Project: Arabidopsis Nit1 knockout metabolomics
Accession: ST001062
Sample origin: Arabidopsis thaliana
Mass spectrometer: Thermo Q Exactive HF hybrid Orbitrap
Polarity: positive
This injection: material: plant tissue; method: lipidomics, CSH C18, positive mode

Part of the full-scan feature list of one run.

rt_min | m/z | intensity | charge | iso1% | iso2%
5.69 | 656.5832 | 5.1e5 | 1 | 46 | -
5.69 | 929.6167 | 5.0e5 | 1 | 50 | -
5.70 | 913.5102 | 3.7e6 | 1 | 71 | 40
5.70 | 905.5795 | 6.0e5 | 1 | 64 | -
5.71 | 829.5816 | 3.9e6 | 1 | 51 | 14
5.71 | 824.6258 | 2.3e6 | 1 | 54 | -
5.71 | 890.5205 | 1.6e6 | - | - | -
5.71 | 978.6338 | 7.2e5 | 1 | 59 | -
5.71 | 869.5589 | 6.8e5 | 1 | 50 | -
5.71 | 568.4279 | 3.9e5 | - | - | -
5.72 | 774.2549 | 5.6e5 | 1 | 77 | 61
5.72 | 259.1477 | 3.5e5 | - | - | -
5.74 | 141.0006 | 4.0e6 | - | - | -
5.74 | 749.6239 | 9.7e5 | 1 | 70 | 21
5.74 | 144.1749 | 4.1e5 | - | - | -
5.75 | 587.3385 | 3.7e5 | 1 | 36 | -
5.75 | 784.6613 | 2.1e6 | 1 | 58 | 18
5.75 | 547.3462 | 1.7e6 | 1 | 40 | 15
5.75 | 325.2530 | 5.3e5 | 1 | 33 | -
5.76 | 850.6393 | 2.2e6 | 1 | 53 | 14
5.76 | 828.6564 | 1.9e6 | 1 | 55 | 11
5.76 | 515.4137 | 1.7e6 | 1 | 32 | -
5.76 | 788.5188 | 1.5e6 | 1 | 41 | 11
5.76 | 758.5705 | 1.3e6 | 1 | 40 | -
5.76 | 560.4720 | 1.2e6 | 1 | 43 | -
5.76 | 537.3957 | 1.0e6 | 1 | 36 | -
5.76 | 583.4521 | 9.2e5 | 1 | 60 | -
5.76 | 955.6338 | 8.4e5 | 1 | 47 | -
5.76 | 769.4878 | 6.8e5 | 1 | 50 | -
5.76 | 760.5849 | 6.6e5 | 1 | 55 | -
5.76 | 537.5365 | 6.3e5 | 1 | 45 | -
5.76 | 796.5841 | 6.2e5 | 1 | 33 | -
5.76 | 979.6169 | 5.9e5 | 1 | 72 | -
5.76 | 186.1353 | 5.1e5 | - | - | -
5.76 | 437.3463 | 3.8e5 | - | - | -
5.77 | 791.5665 | 9.0e5 | - | - | -
5.77 | 919.5584 | 5.2e5 | 1 | 65 | 17
5.78 | 214.0804 | 1.3e6 | - | - | -
5.78 | 834.6002 | 6.1e5 | 1 | 37 | -
5.79 | 770.5710 | 4.0e6 | 1 | 49 | 15
5.79 | 993.6504 | 2.5e6 | 1 | 51 | 19
5.79 | 868.6076 | 1.1e6 | 1 | 52 | 17
5.79 | 800.6178 | 1.0e6 | 1 | 46 | -
5.79 | 187.0619 | 9.1e5 | - | - | -
5.79 | 540.5360 | 8.9e5 | 1 | 38 | -
5.79 | 792.5536 | 8.6e5 | 1 | 50 | -
5.79 | 988.6944 | 6.0e5 | 1 | 63 | 24
5.80 | 551.4257 | 1.2e6 | - | - | -
5.80 | 937.5335 | 9.5e5 | 1 | 64 | 29
5.80 | 747.6085 | 5.2e5 | 1 | 69 | -
5.80 | 805.6113 | 4.2e5 | 1 | 57 | -
5.80 | 214.1091 | 4.1e5 | - | - | -
5.81 | 842.5921 | 1.6e6 | 1 | 49 | -
5.81 | 214.1461 | 3.7e5 | - | - | -
5.82 | 451.3578 | 2.2e6 | 1 | 41 | 9
5.82 | 281.1653 | 7.0e5 | - | - | -
5.83 | 258.0979 | 6.4e5 | - | - | -
5.83 | 864.5734 | 4.5e5 | 1 | 57 | -
5.83 | 393.2913 | 3.5e5 | - | - | -
5.83 | 156.1134 | 1.0e6 | - | - | -
5.83 | 191.0705 | 4.1e5 | - | - | -
5.84 | 629.4552 | 3.0e6 | 1 | 40 | 15
5.84 | 573.4885 | 1.8e6 | 1 | 54 | -
5.84 | 366.2644 | 1.5e6 | 1 | 27 | -
5.84 | 478.3900 | 9.1e5 | - | - | -
5.84 | 153.3673 | 6.1e5 | - | - | -
5.84 | 209.0810 | 5.3e5 | - | - | -
5.84 | 678.6034 | 5.3e5 | 1 | 57 | -
5.84 | 153.3713 | 4.3e5 | - | - | -
5.84 | 308.2078 | 3.6e5 | - | - | -
5.85 | 313.2739 | 2.2e6 | 1 | 21 | -
5.85 | 335.2583 | 2.0e6 | 1 | 25 | -
5.85 | 152.1285 | 1.5e6 | - | - | -
5.85 | 671.4400 | 1.1e6 | 1 | 39 | 29
5.85 | 152.1325 | 1.0e6 | - | - | -
5.85 | 784.6610 | 6.1e5 | - | - | -
5.85 | 152.3793 | 5.6e5 | - | - | -
5.85 | 749.6239 | 5.5e5 | - | - | -
5.85 | 508.5825 | 5.1e5 | - | - | -
5.85 | 789.6165 | 4.2e5 | - | - | -
5.85 | 152.3832 | 4.1e5 | - | - | -
5.85 | 698.4590 | 3.8e5 | - | - | -
5.86 | 662.5737 | 3.0e6 | 1 | 52 | 18
5.86 | 617.5149 | 1.5e6 | 1 | 40 | -
5.86 | 337.2742 | 9.6e5 | - | - | -
5.86 | 655.4713 | 9.4e5 | 1 | 46 | -
5.86 | 158.6323 | 4.4e5 | - | - | -
5.86 | 661.5514 | 4.3e5 | - | - | -
5.86 | 1165.0098 | 1.3e6 | 1 | 75 | -
5.86 | 599.5042 | 4.9e5 | - | - | -
5.86 | 584.4550 | 4.0e5 | - | - | -
5.86 | 937.6055 | 3.5e5 | - | - | -
5.88 | 863.0114 | 3.7e5 | - | - | -
5.88 | 165.8605 | 2.0e6 | - | - | -
5.88 | 165.8651 | 1.4e6 | - | - | -
5.88 | 170.1171 | 8.9e5 | - | - | -
5.88 | 166.1114 | 8.8e5 | - | - | -
5.88 | 901.5484 | 7.3e5 | 1 | 62 | -
5.88 | 792.6060 | 6.5e5 | 1 | 48 | -
5.88 | 722.5296 | 6.4e5 | - | - | -
5.88 | 170.1217 | 5.6e5 | - | - | -
5.88 | 166.1159 | 5.6e5 | - | - | -
5.88 | 748.5954 | 4.6e5 | - | - | -
5.88 | 170.3680 | 4.1e5 | - | - | -
5.88 | 818.5625 | 3.6e5 | - | - | -
5.88 | 214.0697 | 3.5e5 | - | - | -
5.89 | 707.4923 | 3.7e6 | - | - | -
5.89 | 574.5179 | 2.9e6 | 1 | 41 | 5
5.89 | 736.5439 | 2.3e6 | 1 | 60 | 15
5.89 | 607.3912 | 8.8e5 | - | - | -
5.89 | 731.4925 | 7.0e5 | - | - | -
5.89 | 701.4111 | 7.0e5 | 1 | 46 | -
5.89 | 723.5092 | 6.4e5 | - | - | -
5.89 | 722.4992 | 5.9e5 | - | - | -
5.89 | 187.6364 | 5.9e5 | - | - | -
5.89 | 848.5054 | 5.4e5 | - | - | -
5.89 | 304.2118 | 3.8e5 | - | - | -
5.92 | 662.5732 | 9.3e5 | - | - | -
5.93 | 214.1056 | 5.2e5 | - | - | -
5.94 | 141.0006 | 3.8e6 | 1 | 8 | 6
5.94 | 214.1021 | 1.2e6 | - | - | -
5.94 | 214.0742 | 6.6e5 | - | - | -
5.95 | 802.6417 | 2.1e6 | 1 | 59 | 16
5.95 | 795.5392 | 5.6e5 | 1 | 64 | -
5.95 | 165.1277 | 4.6e5 | - | - | -
5.95 | 214.1455 | 3.7e5 | - | - | -
5.95 | 163.1331 | 1.7e6 | - | - | -
5.96 | 577.5198 | 3.7e6 | 1 | 42 | -
5.96 | 949.5706 | 3.8e5 | 1 | 61 | -
5.97 | 339.2899 | 3.7e6 | 1 | 22 | -
5.97 | 770.5710 | 3.0e6 | 1 | 43 | 14
5.97 | 595.5304 | 1.4e6 | - | - | -
5.97 | 887.5678 | 1.3e6 | 1 | 57 | 21
5.97 | 903.5640 | 1.2e6 | - | - | -
5.97 | 996.6442 | 8.5e5 | 1 | 87 | 53
5.97 | 193.6491 | 4.5e5 | - | - | -
5.97 | 757.5849 | 4.2e5 | - | - | -
5.97 | 792.5543 | 3.7e5 | - | - | -
5.97 | 908.5307 | 3.2e6 | - | - | -
5.97 | 596.5292 | 8.9e5 | 1 | 39 | -
5.97 | 910.0395 | 4.6e5 | - | - | -
5.97 | 227.3805 | 4.0e5 | 2 | 21 | -
5.99 | 762.6018 | 1.5e6 | 1 | 52 | 14
5.99 | 863.5116 | 5.4e5 | 1 | 52 | -
5.99 | 579.5326 | 5.2e5 | - | - | -
6.00 | 660.5575 | 1.1e6 | 1 | 39 | -
6.00 | 749.6237 | 9.7e5 | 1 | 65 | 9
6.00 | 341.3058 | 4.8e5 | - | - | -
6.02 | 924.5244 | 9.3e5 | - | - | -
6.02 | 324.2173 | 4.4e6 | - | - | -
6.02 | 768.5787 | 4.2e6 | 1 | 56 | 15
6.02 | 301.1414 | 3.7e6 | 1 | 18 | -
6.02 | 947.5149 | 9.1e5 | 1 | 91 | 43
6.02 | 796.6101 | 8.5e5 | 1 | 53 | -
6.02 | 413.2668 | 8.5e5 | 1 | 32 | -
6.02 | 931.5616 | 6.4e5 | 1 | 61 | 32
6.03 | 904.5675 | 7.3e5 | 1 | 52 | -
6.03 | 187.0578 | 5.4e5 | - | - | -
6.05 | 214.1021 | 1.3e6 | - | - | -
6.05 | 160.0230 | 6.1e5 | - | - | -
6.05 | 214.0742 | 4.6e5 | - | - | -
6.07 | 300.1449 | 1.2e6 | - | - | -
6.07 | 350.2547 | 6.7e5 | - | - | -
6.07 | 596.5097 | 6.0e5 | 1 | 47 | -
6.07 | 938.5399 | 5.0e5 | - | - | -
6.07 | 961.5300 | 4.3e5 | 1 | 70 | 32
6.07 | 622.5419 | 4.0e5 | - | - | -
6.07 | 338.3422 | 3.8e5 | - | - | -
6.07 | 932.6411 | 3.6e5 | - | - | -
6.08 | 654.6041 | 4.3e6 | 1 | 52 | 11
6.08 | 969.6493 | 2.5e6 | 1 | 69 | 15
6.08 | 810.5991 | 2.4e6 | 1 | 56 | 13
6.08 | 921.5381 | 2.2e6 | 1 | 80 | -
6.08 | 887.7308 | 1.7e6 | 1 | 51 | 17
6.08 | 236.1679 | 1.6e6 | 1 | 13 | -
6.08 | 366.2644 | 1.5e6 | 1 | 24 | -
6.08 | 784.6617 | 1.5e6 | 1 | 67 | 16
6.08 | 197.1507 | 1.2e6 | - | - | -
6.08 | 964.6952 | 1.2e6 | 1 | 57 | 19
6.08 | 436.3425 | 1.2e6 | - | - | -
6.08 | 210.6642 | 9.7e5 | - | - | -
6.08 | 998.7218 | 9.7e5 | 1 | 49 | -
6.08 | 917.5801 | 8.5e5 | 1 | 45 | -
6.08 | 583.4157 | 8.3e5 | 1 | 39 | -
6.08 | 197.1566 | 7.9e5 | - | - | -
6.08 | 209.0811 | 7.8e5 | - | - | -
6.08 | 996.7164 | 7.7e5 | 1 | 98 | -
6.08 | 758.5700 | 7.6e5 | 1 | 47 | -
6.08 | 478.3898 | 7.4e5 | 1 | 44 | -
6.08 | 197.4016 | 6.5e5 | - | - | -
6.08 | 552.4309 | 6.5e5 | - | - | -
6.08 | 228.1052 | 6.2e5 | - | - | -
6.08 | 908.2387 | 6.1e5 | 1 | 80 | 54
6.08 | 880.6289 | 6.0e5 | 1 | 55 | -
6.08 | 210.6707 | 5.8e5 | - | - | -
6.08 | 769.4874 | 5.7e5 | - | - | -
6.08 | 938.2872 | 5.5e5 | 1 | 85 | 60
6.08 | 191.0706 | 5.4e5 | - | - | -
6.08 | 210.9152 | 5.3e5 | - | - | -
6.08 | 764.5314 | 5.2e5 | 1 | 52 | -
